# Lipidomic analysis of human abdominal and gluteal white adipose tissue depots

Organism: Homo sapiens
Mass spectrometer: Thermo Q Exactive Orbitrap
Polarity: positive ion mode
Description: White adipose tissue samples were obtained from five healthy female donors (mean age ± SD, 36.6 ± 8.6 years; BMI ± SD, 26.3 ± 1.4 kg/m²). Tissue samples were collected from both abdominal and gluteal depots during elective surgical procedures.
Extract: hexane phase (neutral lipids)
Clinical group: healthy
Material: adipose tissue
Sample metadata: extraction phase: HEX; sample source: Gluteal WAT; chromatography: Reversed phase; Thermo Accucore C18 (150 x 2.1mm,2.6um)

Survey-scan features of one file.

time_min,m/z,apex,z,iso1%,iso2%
23.71,553.4144,1.3e5,-,-,-
23.75,942.8854,1.5e6,1,77,-
23.75,998.9119,1.2e6,1,70,-
23.75,968.8989,5.1e5,1,58,-
23.75,368.4257,3.2e5,-,-,-
23.75,919.8136,2.3e5,-,-,-
23.75,739.6287,1.9e5,-,-,-
23.75,340.2933,1.9e5,-,-,-
23.75,388.3427,1.6e5,-,-,-
23.75,792.6722,1.5e5,-,-,-
23.75,836.7329,1.4e5,-,-,-
23.79,911.8571,5.5e5,-,-,-
23.79,516.3911,1.6e5,-,-,-
23.79,518.3698,1.6e5,-,-,-
23.84,969.7639,1.2e6,1,57,37
23.84,1047.7811,1.1e6,1,50,-
23.84,251.1858,9.6e5,-,-,-
23.84,996.7802,8.0e5,1,68,-
23.84,1115.7694,7.2e5,1,54,-
23.84,978.9071,6.9e5,1,71,-
23.84,1037.7529,3.4e5,-,-,-
23.84,1183.7561,2.6e5,-,-,-
23.84,865.7695,2.3e5,-,-,-
23.84,681.4848,2.0e5,-,-,-
23.84,1132.7594,1.8e5,-,-,-
23.84,518.4068,1.8e5,-,-,-
23.84,572.4894,1.4e5,-,-,-
23.84,528.4271,1.3e5,-,-,-
23.88,906.9980,8.0e5,1,65,-
23.88,1104.0010,4.8e5,1,42,-
23.88,911.7106,3.7e5,-,-,-
23.88,905.9688,3.4e5,-,-,-
23.88,1105.7372,2.8e5,-,-,-
23.88,637.5610,2.0e5,-,-,-
23.88,313.3663,1.7e5,-,-,-
23.93,1169.0426,3.7e5,1,52,-
23.93,810.7549,1.6e5,-,-,-
23.97,867.7799,9.6e5,-,-,-
23.97,304.1547,2.4e5,-,-,-
23.97,453.3263,2.3e5,-,-,-
23.97,584.4744,2.0e5,-,-,-
23.97,337.2739,1.9e5,-,-,-
24.02,523.4734,1.3e5,-,-,-
24.06,591.5724,8.6e5,1,52,-
24.06,639.5767,4.1e5,-,-,-
24.06,825.8118,2.8e5,-,-,-
24.06,420.3330,2.6e5,-,-,-
24.06,285.2429,2.6e5,-,-,-
24.06,838.7842,1.7e5,-,-,-
24.10,967.8097,4.2e5,1,71,-
24.10,921.8280,3.9e5,-,-,-
24.10,873.8279,3.9e5,1,57,-
24.10,263.2375,2.4e5,-,-,-
24.10,980.8674,2.4e5,-,-,-
24.10,385.1789,1.6e5,-,-,-
24.10,273.2623,1.2e5,-,-,-
24.15,579.5360,1.2e6,1,47,-
24.15,953.7781,8.3e5,-,-,-
24.15,923.8036,7.7e5,-,-,-
24.15,1143.0266,3.6e5,1,82,-
24.15,496.4220,3.2e5,-,-,-
24.15,291.2535,2.4e5,-,-,-
24.15,1009.8486,2.4e5,-,-,-
24.15,904.7563,2.3e5,-,-,-
24.15,370.2956,1.5e5,-,-,-
24.15,772.5444,1.4e5,-,-,-
24.19,977.8518,7.7e5,1,66,-
24.19,1017.8829,6.9e5,1,68,-
24.19,1040.9979,4.3e5,1,73,-
24.19,527.4357,1.9e5,-,-,-
24.24,836.8088,7.9e5,1,71,-
24.24,544.4585,3.7e5,-,-,-
24.24,841.7640,3.5e5,-,-,-
24.28,942.8861,1.6e6,1,65,-
24.28,880.7464,1.2e6,-,-,-
24.28,516.4273,1.0e6,-,-,-
24.28,610.5419,6.1e5,-,-,-
24.28,565.5547,5.5e5,-,-,-
24.28,847.8131,5.1e5,1,48,-
24.28,915.7789,3.6e5,1,60,-
24.28,1067.0121,2.5e5,1,92,-
24.33,941.7952,7.3e5,1,70,-
24.33,968.9025,6.1e5,1,80,-
24.33,947.8414,4.7e5,1,72,-
24.33,1038.9393,1.6e5,-,-,-
24.33,365.1063,1.6e5,-,-,-
24.33,869.7008,1.5e5,-,-,-
24.33,439.1512,1.3e5,-,-,-
24.33,933.7935,1.3e5,-,-,-
24.37,293.1965,1.8e5,-,-,-
24.41,897.7885,1.1e6,-,-,-
24.41,1183.0601,7.2e5,1,93,47
24.41,1188.0161,3.8e5,1,72,-
24.41,1135.9814,3.4e5,1,84,-
24.41,973.8555,2.3e5,-,-,-
24.41,760.8233,1.8e5,-,-,-
24.41,896.7209,1.3e5,-,-,-
24.46,878.8561,4.7e5,1,68,-
24.46,897.7317,4.5e5,-,-,-
24.46,384.2083,3.1e5,-,-,-
24.46,923.7474,2.4e5,-,-,-
24.46,828.7149,2.3e5,-,-,-
24.46,425.1353,1.7e5,-,-,-
24.50,612.5576,1.0e6,-,-,-
24.50,651.8680,1.4e5,-,-,-
24.50,572.4895,1.4e5,-,-,-
24.55,1161.9994,7.4e5,1,86,33
24.55,1033.8395,5.5e5,1,73,-
24.55,904.8718,3.4e5,-,-,-
24.55,661.6135,2.4e5,-,-,-
24.59,1157.0432,1.5e6,1,74,34
24.59,843.7788,1.5e6,1,59,17
24.59,1005.8838,6.2e5,1,63,-
24.59,990.9307,6.2e5,-,-,-
24.59,1105.0101,3.1e5,1,67,-
24.59,1016.9536,2.4e5,-,-,-
24.59,343.1320,2.2e5,-,-,-
24.59,585.5297,1.7e5,-,-,-
24.64,916.8717,1.2e6,-,-,-
24.64,970.9167,1.1e6,1,72,-
24.64,949.8565,9.7e5,1,75,19
24.64,1007.8400,9.0e5,1,65,27
24.64,526.4324,5.1e5,-,-,-
24.64,975.8706,3.9e5,1,69,-
24.64,680.4819,3.3e5,-,-,-
24.64,862.7503,1.9e5,-,-,-
24.64,1026.9401,1.7e5,-,-,-
24.64,571.4619,1.3e5,-,-,-
24.64,315.2532,1.3e5,-,-,-
24.68,921.8265,5.7e5,1,66,-
24.68,489.3992,2.1e5,-,-,-
24.68,1018.8856,2.0e5,-,-,-
24.68,770.8521,1.8e5,-,-,-
24.68,924.7505,1.8e5,-,-,-
24.68,867.7430,1.6e5,-,-,-
24.73,898.7363,2.7e5,-,-,-
24.73,852.8406,2.1e5,-,-,-
24.73,642.5334,1.4e5,-,-,-
24.77,1131.0265,7.3e5,1,85,37
24.77,1024.8169,1.5e5,-,-,-
24.81,1007.8255,5.8e5,-,-,-
24.81,865.7696,1.6e5,-,-,-
24.81,293.1969,1.6e5,-,-,-
24.81,486.3798,1.2e5,-,-,-
24.86,605.5521,2.8e5,-,-,-
24.86,273.2623,1.3e5,-,-,-
24.86,582.5105,1.3e5,-,-,-
24.90,890.8560,8.0e5,1,74,-
24.90,895.8113,4.7e5,-,-,-
24.90,829.7261,1.7e5,-,-,-
24.95,383.2048,1.4e6,-,-,-
24.95,1171.0598,3.0e5,1,80,-
24.95,952.8370,1.3e5,-,-,-
24.95,616.8169,1.2e5,-,-,-
24.99,1019.8994,1.5e6,1,72,29
24.99,855.7417,8.6e5,1,52,-
24.99,995.8415,3.1e5,1,94,-
24.99,895.7147,2.7e5,1,49,-
24.99,267.2324,1.7e5,-,-,-
24.99,364.3427,1.3e5,-,-,-
25.04,1069.0284,4.8e5,1,82,-
25.04,1040.9601,3.4e5,1,68,-
25.04,878.7368,3.2e5,-,-,-
25.04,1091.0108,2.6e5,1,83,-
25.04,1186.0809,2.6e5,-,-,-
25.04,1190.0312,1.7e5,-,-,-
25.04,551.5048,1.4e5,-,-,-
25.08,946.8768,3.8e5,-,-,-
25.13,436.3431,5.0e5,1,32,-
25.13,637.5618,1.4e5,-,-,-
25.13,493.1231,1.1e5,-,-,-
25.17,929.7950,9.4e5,1,56,-
25.17,970.9176,7.1e5,1,71,-
25.17,1160.0639,3.7e5,1,46,-
25.17,1043.0133,3.7e5,1,61,-
25.17,975.8721,3.4e5,-,-,-
25.17,607.5675,2.3e5,-,-,-
25.22,897.8259,1.2e6,1,65,22
25.22,922.8809,1.1e6,1,64,22
25.22,1164.0146,2.8e5,1,77,-
25.22,969.8260,2.2e5,-,-,-
25.22,1064.9946,1.8e5,-,-,-
25.22,439.1514,1.3e5,-,-,-
25.26,358.2014,1.4e5,-,-,-
25.26,261.1113,1.1e5,-,-,-
25.35,920.8637,4.4e5,1,66,-
25.35,925.8110,1.8e5,-,-,-
25.35,289.2743,1.2e5,-,-,-
25.40,357.1476,4.6e5,-,-,-
25.40,283.2637,2.9e5,-,-,-
25.40,1061.8700,2.9e5,-,-,-
25.40,1133.0443,2.7e5,1,94,-
25.40,1028.9583,2.5e5,1,87,-
25.40,686.2030,1.6e5,-,-,-
25.40,626.8458,1.3e5,-,-,-
25.40,417.3464,1.2e5,-,-,-
25.45,972.9339,1.4e6,1,67,-
25.45,1019.8987,1.4e6,1,75,-
25.45,371.1633,3.4e5,-,-,-
25.45,932.9030,2.6e5,-,-,-
25.45,1035.8721,2.0e5,-,-,-
25.45,772.2750,1.4e5,-,-,-
25.49,977.8884,6.9e5,1,66,-
25.49,523.4736,1.1e5,-,-,-
25.54,871.8108,3.0e5,-,-,-
25.54,1040.9584,1.4e5,-,-,-
25.58,866.8565,4.7e5,1,71,-
25.58,810.7534,1.4e5,-,-,-
25.63,983.8427,8.1e5,1,66,28
25.63,612.1839,1.5e5,-,-,-
25.77,918.8865,2.4e5,1,58,-
25.77,923.8419,1.7e5,-,-,-
25.81,1007.9000,8.9e5,1,75,29
25.81,1042.9758,4.0e5,-,-,-
25.81,1047.9308,1.7e5,-,-,-
25.81,709.8265,1.1e5,-,-,-
25.86,853.7272,1.1e6,1,56,-
25.86,951.8734,1.0e6,1,71,22
25.86,905.7600,9.7e5,-,-,-
25.86,272.2589,6.9e5,-,-,-
25.86,851.7128,5.1e5,1,56,-
25.86,877.7303,4.8e5,-,-,-
25.86,827.7112,4.0e5,-,-,-
25.86,825.6962,3.1e5,1,59,-
25.86,918.8114,2.1e5,-,-,-
25.86,836.7348,1.6e5,-,-,-
25.86,637.5619,1.2e5,-,-,-
25.86,924.7520,1.2e5,-,-,-
25.86,587.5473,1.1e5,-,-,-
25.86,722.5953,9.4e4,-,-,-
25.86,532.3860,9.1e4,-,-,-
25.90,903.7472,2.8e5,-,-,-
25.90,459.3034,1.0e5,-,-,-
25.99,1149.0913,1.6e5,1,82,-
26.04,920.9025,9.7e5,1,64,20
26.04,941.8535,8.3e5,1,64,25
26.04,981.8842,7.4e5,1,74,22
26.04,925.8576,6.1e5,1,67,-
26.04,950.9128,2.2e5,1,69,-
26.04,1171.0726,1.2e5,-,-,-
26.04,921.7274,1.1e5,-,-,-
26.09,452.2350,1.1e5,-,-,-
26.09,329.2526,9.0e4,-,-,-
26.13,1123.0758,2.0e5,1,83,-
26.13,684.8047,1.0e5,-,-,-
26.13,655.3369,1.0e5,-,-,-
26.18,1042.9760,4.0e5,1,83,44
26.18,1037.8899,3.2e5,1,65,-
26.18,1047.9312,1.6e5,-,-,-
26.18,417.3465,1.2e5,-,-,-
26.22,269.1753,8.5e4,-,-,-
26.27,569.4349,1.0e5,-,-,-
26.31,779.6604,1.1e5,-,-,-
26.36,340.2936,1.3e5,-,-,-
26.36,431.9183,1.1e5,-,-,-
26.36,614.5661,9.8e4,-,-,-
26.40,1011.8739,2.3e5,1,84,-
26.40,587.5472,1.1e5,-,-,-
26.45,722.5946,9.6e4,-,-,-
26.54,1030.9757,3.0e5,1,76,-
26.59,974.9498,4.2e5,1,80,-
26.59,979.9045,2.8e5,-,-,-
26.59,432.3328,1.0e5,-,-,-
26.59,337.2358,9.5e4,-,-,-
26.59,686.4405,8.5e4,-,-,-
26.63,919.8137,8.8e4,-,-,-
26.68,969.8843,2.5e5,1,56,-
26.68,1177.1226,1.7e5,1,81,-
26.72,964.9283,5.3e5,1,70,27
26.72,894.8648,1.6e5,-,-,-
26.72,866.7787,9.0e4,-,-,-
26.77,855.8311,7.1e5,1,54,-
26.77,1004.9594,4.4e5,1,64,-
26.81,948.9334,3.6e5,1,70,-
26.81,1151.1066,3.3e5,1,76,-
26.81,953.8876,2.1e5,-,-,-
26.81,868.8506,1.7e5,1,70,-
26.86,1044.9913,1.1e6,1,74,26
26.86,1049.9468,3.5e5,1,70,-
26.86,1071.0065,2.2e5,-,-,-
26.86,315.2536,1.5e5,-,-,-
26.86,469.3940,1.2e5,-,-,-
26.86,282.2798,9.2e4,-,-,-
26.90,624.2376,4.2e5,-,-,-
26.90,698.2564,3.7e5,-,-,-
26.90,447.3478,3.4e5,1,31,-
26.90,647.4604,2.5e5,1,46,-
26.90,267.1725,2.0e5,-,-,-
26.90,1125.0911,1.7e5,-,-,-
26.90,700.2556,1.7e5,-,-,-
26.90,537.5369,1.4e5,-,-,-
26.95,328.0820,3.7e5,-,-,-
26.95,549.5089,3.1e5,-,-,-
26.95,565.5683,2.0e5,-,-,-
26.95,933.8675,1.0e5,-,-,-
26.99,610.1856,3.8e5,-,-,-
26.99,801.6958,9.4e4,-,-,-
27.04,1018.9754,1.4e6,1,74,26
27.04,1023.9305,5.0e5,1,70,-
27.04,388.3431,1.8e5,-,-,-
27.04,927.8216,1.3e5,-,-,-
27.04,885.7837,9.3e4,-,-,-
27.04,415.1065,8.7e4,-,-,-
27.04,754.6546,8.6e4,-,-,-
27.09,548.5052,8.3e5,-,-,-
27.09,269.2480,1.6e5,-,-,-
27.09,301.9009,1.1e5,-,-,-
27.09,531.4095,1.0e5,-,-,-
27.09,299.2222,9.1e4,-,-,-
27.09,849.6958,9.0e4,-,-,-
27.13,312.3266,1.7e5,-,-,-
27.13,626.2371,1.6e5,-,-,-
27.13,425.3655,1.3e5,-,-,-
27.13,475.3107,1.1e5,-,-,-
27.13,328.3580,1.1e5,-,-,-
27.13,459.3032,1.0e5,-,-,-
27.13,916.8366,1.0e5,-,-,-
27.13,924.7509,9.7e4,-,-,-
27.13,550.4924,9.5e4,-,-,-
27.17,369.1258,9.0e5,1,26,-
27.17,419.3164,7.7e5,-,-,-
27.17,663.4550,7.5e5,-,-,-
27.17,372.3203,2.9e5,-,-,-
27.17,699.2573,2.4e5,-,-,-
27.17,611.1863,2.1e5,-,-,-
27.17,933.7938,1.1e5,-,-,-
27.17,665.4618,1.1e5,-,-,-
27.17,773.2765,9.7e4,-,-,-
27.17,838.7849,9.5e4,-,-,-
27.22,280.1630,3.2e5,-,-,-
27.22,275.2587,2.1e5,-,-,-
27.22,839.8360,2.0e5,-,-,-
27.22,760.2218,1.4e5,-,-,-
27.22,337.2741,1.4e5,-,-,-
27.26,637.3064,2.3e5,-,-,-
27.26,287.2223,1.5e5,-,-,-
27.26,279.1805,1.0e5,-,-,-
27.26,925.8068,9.3e4,-,-,-
27.26,532.3857,9.2e4,-,-,-
27.31,422.3273,1.9e5,-,-,-
27.31,992.9592,1.7e5,1,72,-
27.31,450.3587,9.9e4,-,-,-
27.35,1073.0230,3.3e5,1,80,-
27.35,333.3005,9.8e4,-,-,-
27.35,497.4252,8.9e4,-,-,-
27.35,357.3006,7.9e4,-,-,-
27.40,256.2640,1.9e5,-,-,-
27.40,1153.1227,1.6e5,-,-,-
27.40,401.2183,1.5e5,-,-,-
27.40,269.1752,9.9e4,-,-,-
27.40,638.3096,9.0e4,-,-,-
27.40,271.1895,7.7e4,-,-,-
27.44,371.3164,1.1e6,-,-,-
27.44,438.3799,5.8e5,-,-,-
27.44,433.3322,1.9e5,-,-,-
27.44,268.2123,1.5e5,-,-,-
27.44,655.3366,1.1e5,-,-,-
27.44,263.0820,1.1e5,-,-,-
27.44,576.5081,1.1e5,-,-,-
27.44,614.5670,9.8e4,-,-,-
27.44,446.3483,9.7e4,-,-,-
27.44,615.4868,8.8e4,-,-,-
27.44,263.1647,8.7e4,-,-,-
27.49,446.2758,1.5e6,-,-,-
27.49,452.3956,3.5e5,-,-,-
27.49,252.9977,2.4e5,-,-,-
27.49,411.1729,1.8e5,-,-,-
27.49,388.2550,1.1e5,-,-,-
27.49,823.6820,1.1e5,-,-,-
27.49,868.7463,9.8e4,-,-,-
27.53,314.1473,3.3e5,-,-,-
27.53,1047.0069,3.1e5,1,77,-
27.53,513.4201,1.1e5,-,-,-
27.53,780.6709,1.1e5,-,-,-
27.53,272.2225,9.1e4,-,-,-
27.57,286.9588,3.3e5,-,-,-
27.57,251.0007,3.0e5,-,-,-
27.62,331.0027,5.1e5,-,-,-
27.62,420.3198,2.2e5,-,-,-
27.62,259.1910,1.8e5,-,-,-
27.62,725.6133,1.1e5,-,-,-
27.62,932.7926,1.0e5,-,-,-
27.62,924.7522,9.3e4,-,-,-
27.62,557.4462,9.2e4,-,-,-
27.62,310.2387,9.1e4,-,-,-
27.62,287.2419,9.0e4,-,-,-
27.62,281.8433,8.0e4,-,-,-
27.66,359.8594,1.3e5,-,-,-
27.66,291.8720,1.0e5,-,-,-
27.66,550.4923,8.3e4,-,-,-
27.71,452.3229,8.5e5,-,-,-
27.71,571.4616,1.4e5,-,-,-
27.71,297.2066,8.8e4,-,-,-
27.75,628.4998,1.2e5,-,-,-
27.75,544.4242,8.5e4,-,-,-
27.75,392.7962,8.5e4,-,-,-
27.80,754.6545,1.0e5,-,-,-
27.80,381.2259,8.6e4,-,-,-
27.84,257.1000,1.2e5,-,-,-
27.88,251.0473,7.8e5,1,16,-
